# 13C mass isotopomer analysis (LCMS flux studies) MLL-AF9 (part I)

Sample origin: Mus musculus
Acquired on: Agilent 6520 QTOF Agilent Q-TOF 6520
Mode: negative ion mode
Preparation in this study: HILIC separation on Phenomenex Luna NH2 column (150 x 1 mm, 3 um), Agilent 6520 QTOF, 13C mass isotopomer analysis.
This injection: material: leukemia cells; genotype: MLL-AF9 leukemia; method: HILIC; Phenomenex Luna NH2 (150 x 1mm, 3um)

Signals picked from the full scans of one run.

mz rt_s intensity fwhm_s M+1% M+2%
143.045 950 1.2e3 15 - -
249.033 951 3.3e3 5 - -
655.108 951 2.6e3 10 33 24
635.252 951 1.8e3 11 - -
178.840 951 1.3e3 44 - -
330.918 952 4.3e3 21 - -
136.935 952 3.1e3 62 - -
259.920 952 2.7e3 22 - -
649.100 952 2.2e3 7 28 -
304.062 952 2.1e3 14 - -
197.806 952 2.0e3 29 - -
503.269 952 1.5e3 11 - -
775.357 952 1.5e3 9 55 -
272.087 953 4.6e3 12 20 -
132.867 953 2.2e3 63 - -
260.918 953 1.7e3 21 - -
617.235 954 2.2e3 13 - -
560.257 954 1.9e3 8 - -
233.922 954 1.7e3 6 - -
501.260 954 1.6e3 20 - -
421.104 955 1.7e3 10 - -
431.178 955 1.2e3 10 - -
456.165 955 1.2e3 7 - -
619.247 955 1.2e3 23 - -
324.944 956 2.5e3 7 - -
291.079 957 3.9e3 10 - -
168.990 958 2.4e3 12 - -
372.857 959 4.9e3 17 21 -
476.827 959 1.3e3 16 - -
386.901 959 1.2e3 17 - -
336.889 960 3.5e3 24 - -
338.887 960 2.9e3 28 - -
78.959 960 2.8e3 23 - -
714.210 960 1.8e3 28 - -
311.168 960 1.2e3 37 - -
468.845 960 1.2e3 18 - -
494.781 961 2.0e3 14 - -
297.868 961 1.8e3 16 - -
408.878 961 1.8e3 17 - -
452.823 961 1.7e3 15 - -
416.856 961 1.5e3 10 - -
418.852 961 1.4e3 13 - -
272.881 962 1.9e3 17 - -
354.850 962 1.9e3 14 - -
332.898 962 1.6e3 10 - -
278.917 962 1.2e3 12 - -
678.234 963 2.7e3 26 - -
352.852 963 2.6e3 11 - -
176.893 963 2.3e3 13 - -
435.813 963 2.1e3 10 - -
298.867 963 1.9e3 15 - -
776.212 963 1.9e3 18 - -
253.923 963 1.7e3 21 - -
295.878 963 1.5e3 9 - -
450.835 963 1.5e3 16 - -
278.861 963 1.4e3 14 - -
394.846 964 5.7e3 13 - -
454.818 964 3.4e3 13 - -
196.898 964 3.2e3 7 - -
315.880 964 2.6e3 14 - -
195.905 964 2.1e3 11 - -
432.823 964 1.6e3 18 36 -
412.878 964 1.6e3 14 - -
496.787 964 1.3e3 8 - -
116.927 964 1.2e3 15 - -
178.883 965 5.1e3 9 - -
392.858 965 4.4e3 15 26 -
274.873 965 3.7e3 6 - -
316.878 965 2.9e3 13 - -
136.930 965 2.9e3 22 - -
514.781 965 2.9e3 12 - -
158.926 965 2.3e3 12 - -
574.757 965 1.4e3 11 - -
572.758 965 1.3e3 12 - -
255.912 965 1.2e3 13 - -
436.808 966 5.1e3 12 - -
390.866 966 4.2e3 22 - -
512.791 966 2.1e3 15 33 -
295.881 966 1.3e3 5 - -
414.840 966 1.2e3 9 - -
132.897 966 1.2e3 9 - -
235.913 967 3.1e3 22 - -
175.946 967 2.7e3 25 - -
559.067 967 2.1e3 34 - -
313.891 968 3.0e3 22 - -
138.924 968 1.4e3 19 - -
171.137 968 1.3e3 48 - -
292.890 969 1.2e3 57 - -
992.087 971 2.8e3 7 - -
991.087 971 1.4e3 9 - -
991.488 972 5.5e3 8 14 -
991.886 972 4.7e3 7 - -
991.289 972 3.6e3 7 50 -
991.689 973 5.2e3 8 - -
275.088 973 3.3e3 9 - -
826.069 973 3.0e3 7 78 -
825.905 973 1.4e3 9 154 -
121.030 973 1.4e3 40 - -
243.061 974 2.0e3 8 - -
443.133 974 1.5e3 9 - -
679.152 975 1.4e3 10 - -
300.038 976 5.7e3 9 - -
458.059 976 4.3e3 7 23 -
360.137 976 1.8e3 13 - -
113.034 976 1.6e3 9 - -
346.117 976 1.4e3 10 - -
759.108 976 1.3e3 9 - -
230.045 977 1.5e3 7 - -
269.038 977 1.3e3 6 - -
288.937 978 2.0e3 9 - -
185.055 978 1.2e3 5 - -
176.894 979 1.6e3 10 - -
132.029 981 3.4e3 11 - -
314.894 981 2.9e3 4 - -
155.044 982 2.6e3 7 - -
365.058 983 3.6e3 8 - -
272.065 983 3.5e3 5 - -
366.063 983 2.3e3 10 - -
725.109 983 2.2e3 5 40 -
460.030 983 1.7e3 8 - -
190.019 983 1.5e3 11 - -
465.167 983 1.2e3 27 - -
440.027 984 4.7e3 8 20 -
482.007 984 3.5e3 10 - -
330.914 984 3.4e3 8 - -
246.061 984 2.3e3 9 - -
112.040 984 1.7e3 9 - -
503.275 984 1.2e3 6 44 -
420.008 985 3.8e3 9 29 54
262.056 985 3.5e3 6 - -
384.032 985 3.0e3 9 - -
781.325 985 2.2e3 10 63 -
325.039 985 1.5e3 9 - -
244.046 985 1.3e3 7 - -
489.277 986 1.3e3 15 - -
319.078 987 5.1e3 7 22 -
338.890 987 1.9e3 43 - -
286.911 988 3.2e3 24 - -
247.044 988 2.8e3 9 - -
233.923 988 2.1e3 20 - -
346.056 988 1.9e3 20 - -
685.199 988 1.8e3 12 45 -
489.269 988 1.4e3 14 - -
328.061 988 1.4e3 12 - -
336.897 989 2.7e3 9 - -
450.948 990 1.5e3 18 36 -
375.977 990 1.2e3 15 - -
197.805 991 1.6e3 9 - -
371.973 992 4.9e3 18 - -
425.019 993 1.5e3 10 37 -
67.019 993 1.2e3 13 - -
285.101 993 1.2e3 6 - -
85.029 994 4.5e3 11 - -
154.993 994 2.7e3 11 - -
350.048 994 2.5e3 9 - -
351.051 994 2.3e3 9 - -
410.082 994 2.2e3 15 - -
406.997 994 1.6e3 7 - -
168.041 994 1.4e3 45 - -
113.015 995 5.0e3 10 15 -
87.009 995 4.0e3 11 - -
425.090 995 3.6e3 13 34 22
445.014 995 2.8e3 5 25 -
404.998 995 2.5e3 8 - -
353.001 995 2.0e3 7 - -
299.002 995 1.4e3 10 - -
195.032 996 3.1e3 13 - -
225.007 996 1.8e3 10 - -
407.004 996 1.4e3 10 - -
466.998 996 1.3e3 8 34 -
413.081 997 1.7e3 14 - -
271.099 998 1.2e3 8 - -
82.066 999 4.2e3 9 - -
160.042 999 2.2e3 13 - -
230.014 999 1.3e3 12 - -
424.094 999 1.2e3 15 - -
170.044 1000 2.8e3 13 - -
324.021 1000 2.7e3 8 - -
422.087 1003 5.6e3 8 22 -
621.037 1003 5.1e3 10 20 15
452.095 1004 1.4e3 10 - -
237.004 1005 2.6e3 9 - -
271.156 1006 1.6e3 7 - -
515.280 1006 1.4e3 27 - -
529.286 1006 1.2e3 33 - -
970.473 1007 2.0e3 10 62 20
347.045 1007 1.8e3 6 - -
155.033 1007 1.6e3 8 - -
285.099 1007 1.4e3 24 - -
380.903 1008 1.2e3 28 - -
402.995 1009 2.5e3 10 28 -
210.988 1009 1.9e3 8 - -
272.089 1009 1.4e3 19 - -
583.040 1009 1.4e3 8 47 -
314.905 1010 2.3e3 12 - -
601.007 1010 2.0e3 10 - -
331.918 1011 1.3e3 13 - -
271.999 1012 3.0e3 9 - -
160.841 1013 2.0e3 51 - -
635.248 1013 1.8e3 52 - -
272.087 1013 1.3e3 4 - -
517.269 1013 1.2e3 39 - -
329.090 1013 1.2e3 43 - -
198.954 1014 1.4e3 16 - -
620.019 1015 4.5e3 9 23 -
871.405 1015 1.9e3 10 49 -
442.133 1015 1.9e3 18 - -
117.018 1016 2.9e3 9 - -
764.051 1016 1.8e3 9 - -
171.138 1016 1.5e3 56 - -
529.288 1016 1.2e3 31 - -
617.237 1017 2.1e3 228 - -
513.292 1017 1.3e3 36 - -
197.807 1018 2.3e3 78 - -
346.062 1018 1.6e3 8 - -
198.958 1019 1.2e3 13 - -
345.089 1020 1.8e3 14 - -
271.154 1020 1.7e3 10 - -
451.290 1020 1.5e3 6 - -
325.029 1021 2.3e3 37 25 -
152.985 1022 3.0e3 8 - -
292.889 1022 1.3e3 18 - -
129.019 1023 4.8e3 11 - -
195.810 1023 1.6e3 77 - -
85.029 1023 1.5e3 9 - -
156.940 1023 1.5e3 32 - -
247.040 1024 4.4e3 45 - -
184.985 1024 3.2e3 9 - -
274.053 1025 1.2e3 8 - -
288.911 1026 2.5e3 17 - -
271.157 1026 2.1e3 34 - -
503.272 1026 1.8e3 69 - -
519.109 1026 1.7e3 40 - -
272.089 1026 1.7e3 28 - -
327.030 1026 1.2e3 14 - -
488.276 1026 1.2e3 15 - -
441.131 1027 3.9e3 48 - -
233.924 1027 3.0e3 50 - -
210.931 1028 4.6e3 47 - -
501.262 1028 1.6e3 79 - -
210.986 1028 1.4e3 10 - -
338.893 1028 1.2e3 30 - -
314.905 1030 2.8e3 106 - -
311.910 1030 1.6e3 52 - -
329.921 1030 1.4e3 51 - -
209.933 1030 1.3e3 27 - -
401.019 1031 2.2e3 11 - -
489.274 1031 1.6e3 48 - -
345.090 1032 1.8e3 17 - -
337.897 1032 1.3e3 117 - -
199.804 1032 1.2e3 21 - -
486.249 1032 1.2e3 62 - -
288.915 1033 2.8e3 17 - -
386.015 1033 2.0e3 9 - -
443.131 1033 1.9e3 42 - -
162.838 1033 1.8e3 79 - -
328.057 1033 1.4e3 54 - -
260.918 1035 2.6e3 47 - -
459.970 1035 2.1e3 8 - -
246.967 1036 2.9e3 9 19 -
423.992 1036 1.9e3 7 - -
719.059 1037 1.6e3 9 78 -
1187.551 1037 1.3e3 9 - -
1187.888 1037 1.3e3 7 - -
958.743 1038 2.5e3 11 149 -
170.997 1038 2.2e3 10 - -
235.181 1038 2.0e3 84 - -
380.906 1038 1.6e3 48 - -
440.131 1039 1.8e3 8 - -
442.135 1039 1.6e3 28 - -
121.029 1039 1.3e3 71 - -
718.808 1039 1.2e3 9 135 -
196.903 1040 1.9e3 46 - -
325.028 1041 2.7e3 13 - -
274.051 1041 1.6e3 17 - -
198.953 1041 1.4e3 16 - -
670.222 1042 1.8e3 172 - -
830.359 1045 2.4e3 8 118 -
308.076 1045 1.9e3 31 - -
404.127 1045 1.7e3 5 - -
440.949 1046 4.2e3 9 20 20
390.116 1046 2.9e3 9 - -
323.031 1046 1.9e3 12 - -
460.955 1046 1.4e3 11 - -
462.957 1046 1.3e3 11 - -
372.971 1046 1.2e3 15 - -
407.007 1047 3.8e3 10 - -
406.003 1048 5.2e3 10 - -
376.099 1048 3.1e3 10 19 -
384.984 1048 1.9e3 11 - -
830.023 1049 2.6e3 8 - -
194.905 1049 1.9e3 31 - -
522.941 1049 1.4e3 6 - -
484.979 1049 1.3e3 13 - -
158.925 1050 5.7e3 10 - -
558.947 1050 1.8e3 6 - -
292.891 1050 1.7e3 41 - -
347.066 1050 1.4e3 8 - -
673.759 1050 1.3e3 9 - -
408.010 1051 5.4e3 9 - -
485.981 1051 5.2e3 10 22 -
581.974 1051 3.5e3 6 29 -
234.918 1051 3.2e3 12 - -
291.084 1051 3.1e3 8 - -
875.035 1051 2.2e3 7 - -
738.655 1051 1.6e3 7 60 -
134.046 1051 1.4e3 10 - -
198.953 1051 1.4e3 73 - -
529.993 1051 1.3e3 12 - -
290.965 1051 1.2e3 10 - -
499.954 1052 4.4e3 10 20 48
263.005 1052 4.4e3 12 - -
521.935 1052 3.3e3 10 - -
891.007 1052 1.6e3 7 45 30
523.936 1052 1.5e3 10 - -
324.940 1052 1.3e3 8 - -
561.957 1052 1.2e3 12 - -
384.001 1053 2.2e3 8 - -
328.048 1053 1.9e3 11 - -
322.931 1053 1.7e3 6 - -
362.082 1053 1.5e3 9 - -
545.979 1053 1.4e3 11 - -
244.951 1053 1.4e3 7 - -
541.950 1053 1.2e3 9 - -
307.080 1054 3.5e3 14 - -
533.173 1054 1.5e3 12 38 -
525.978 1054 1.4e3 11 - -
171.137 1054 1.4e3 50 - -
537.910 1054 1.4e3 10 - -
217.004 1056 1.2e3 9 - -
249.033 1059 3.0e3 13 - -
288.912 1059 2.6e3 10 - -
332.915 1060 2.9e3 130 - -
327.026 1060 1.4e3 8 - -
288.909 1061 2.5e3 100 - -
672.222 1061 1.3e3 144 - -
325.029 1062 3.2e3 173 - -
443.130 1063 1.9e3 37 34 -
618.233 1064 2.4e3 234 - -
345.088 1065 3.1e3 123 - -
489.272 1065 2.0e3 32 - -
515.278 1065 1.8e3 54 - -
304.062 1065 1.5e3 50 - -
335.901 1065 1.4e3 16 - -
503.272 1066 2.1e3 126 - -
529.287 1067 1.8e3 47 - -
635.247 1067 1.7e3 152 - -
235.180 1068 1.9e3 123 - -
311.910 1068 1.6e3 68 - -
519.110 1068 1.5e3 44 53 -
288.065 1068 1.3e3 22 - -
294.991 1069 1.7e3 13 - -
380.904 1069 1.4e3 33 - -
517.270 1069 1.4e3 171 - -
260.918 1071 3.3e3 77 - -
274.051 1071 2.4e3 188 - -
330.080 1071 1.4e3 57 - -
307.077 1072 2.0e3 30 - -
440.872 1072 1.4e3 55 - -
156.945 1072 1.2e3 8 - -
283.263 1073 2.2e3 106 - -
442.134 1073 1.4e3 35 - -
199.803 1073 1.3e3 68 - -
423.092 1074 1.3e3 21 - -
329.091 1075 1.8e3 22 - -
292.888 1076 1.3e3 37 - -
335.904 1076 1.2e3 18 - -
259.920 1077 4.2e3 102 - -
331.917 1077 1.8e3 74 - -
390.129 1079 1.4e3 28 - -
249.031 1080 3.3e3 108 - -
195.809 1080 1.7e3 50 - -
531.283 1080 1.2e3 68 - -
423.098 1080 1.2e3 4 - -
197.806 1081 2.3e3 51 - -
347.087 1081 1.8e3 41 - -
327.030 1081 1.8e3 39 - -
209.933 1081 1.3e3 35 - -
808.118 1082 2.6e3 9 31 24
207.068 1082 2.6e3 92 - -
162.838 1082 2.1e3 64 - -
271.157 1083 2.2e3 62 - -
403.553 1083 1.9e3 10 - -
389.121 1084 1.4e3 47 - -
276.048 1085 1.2e3 78 - -
263.006 1085 1.2e3 13 - -
368.999 1086 2.5e3 11 - -
982.401 1086 1.7e3 9 83 -
285.098 1086 1.4e3 106 - -
208.534 1087 2.4e3 8 - -
667.270 1087 1.2e3 12 - -
382.100 1087 1.2e3 7 - -
484.047 1088 3.7e3 10 28 -
522.032 1088 3.3e3 10 29 19
134.046 1088 2.4e3 8 - -
260.512 1088 2.1e3 9 - -
269.517 1088 1.8e3 10 - -
346.062 1089 2.0e3 6 - -
172.522 1090 1.3e3 10 - -
376.943 1091 4.6e3 10 - -
